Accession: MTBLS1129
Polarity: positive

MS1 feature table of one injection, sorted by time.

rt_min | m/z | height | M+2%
10.63 | 167.985 | 6.3e3 | -
10.63 | 231.898 | 5.8e3 | -
10.63 | 979.439 | 5.2e3 | -
10.63 | 954.424 | 4.6e3 | -
10.63 | 265.900 | 3.9e3 | -
10.63 | 306.892 | 3.8e3 | -
10.63 | 393.740 | 3.4e3 | -
10.63 | 389.731 | 3.3e3 | -
10.63 | 165.985 | 2.6e4 | -
10.63 | 369.350 | 1.9e4 | -
10.63 | 943.399 | 1.7e4 | -
10.63 | 945.406 | 1.5e4 | -
10.63 | 277.856 | 1.1e4 | -
10.63 | 261.891 | 9.3e3 | -
10.63 | 140.994 | 8.4e3 | -
10.63 | 969.414 | 7.6e3 | -
10.63 | 941.397 | 6.0e3 | -
10.63 | 971.416 | 6.0e3 | -
10.63 | 108.961 | 5.8e3 | -
10.63 | 135.992 | 5.6e3 | -
10.63 | 243.922 | 4.3e3 | -
10.63 | 213.888 | 4.2e3 | -
10.63 | 238.943 | 3.5e3 | -
10.63 | 189.113 | 3.3e3 | -
10.63 | 197.914 | 3.2e3 | -
10.63 | 327.202 | 3.1e3 | -
10.64 | 131.929 | 3.2e4 | -
10.64 | 241.884 | 3.0e4 | -
10.64 | 230.138 | 2.9e4 | -
10.64 | 174.954 | 2.4e4 | -
10.64 | 126.969 | 1.2e4 | -
10.64 | 225.911 | 8.9e3 | -
10.64 | 303.885 | 8.3e3 | -
10.64 | 278.894 | 7.5e3 | -
10.64 | 125.082 | 7.4e3 | -
10.64 | 254.915 | 6.4e3 | -
10.64 | 279.859 | 5.7e3 | -
10.64 | 294.864 | 4.1e3 | -
10.64 | 172.956 | 6.1e4 | -
10.64 | 124.086 | 3.8e4 | -
